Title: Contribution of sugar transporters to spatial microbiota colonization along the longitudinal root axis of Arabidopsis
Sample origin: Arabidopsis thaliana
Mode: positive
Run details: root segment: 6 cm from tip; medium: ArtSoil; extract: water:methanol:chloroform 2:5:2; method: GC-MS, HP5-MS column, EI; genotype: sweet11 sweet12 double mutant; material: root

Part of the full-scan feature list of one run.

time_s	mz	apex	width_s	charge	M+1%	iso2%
600	157.1	2.6e3	2	-	-	-
600	339.0	2.6e3	2	-	-	-
600	264.9	2.1e3	2	1	25	-
600	158.1	3.9e3	2	-	-	-
600	445.1	2.5e3	2	1	45	13
600	254.0	3.6e3	2	-	-	-
600	239.1	5.4e3	1	1	21	13
600	97.0	2.7e3	4	-	-	-
601	146.1	3.9e3	4	-	-	-
602	128.1	5.3e3	2	-	-	-
602	72.1	9.9e3	2	-	-	-
602	114.1	6.5e3	2	-	-	-
602	71.1	5.5e3	6	-	-	-
602	145.1	1.2e4	1	-	-	-
602	143.1	5.3e3	2	-	-	-
602	111.1	4.5e3	2	-	-	-
602	303.2	2.3e3	2	1	23	-
602	219.0	2.2e3	2	-	-	-
602	185.0	2.1e3	3	-	-	-
602	95.0	2.0e3	2	-	-	-
603	169.0	2.2e3	2	-	-	-
603	213.0	3.5e3	2	1	18	-
603	174.0	2.1e3	2	-	-	-
603	139.0	3.2e3	2	-	-	-
604	181.0	2.3e3	2	-	-	-
604	220.1	1.1e4	1	-	-	-
604	221.0	3.2e3	2	-	-	-
604	102.0	2.2e3	2	-	-	-
604	99.0	2.6e3	5	-	-	-
604	154.0	4.8e3	2	-	-	-
605	129.0	6.4e3	2	-	-	-
605	83.0	2.4e3	2	-	-	-
605	141.1	4.5e3	2	-	-	-
605	159.1	3.4e3	2	-	-	-
605	104.1	4.0e3	2	-	-	-
605	61.0	2.2e3	2	-	-	-
606	217.1	2.0e3	2	-	-	-
608	71.1	5.6e3	3	-	-	-
608	143.0	3.2e3	2	-	-	-
608	141.1	2.4e3	2	-	-	-
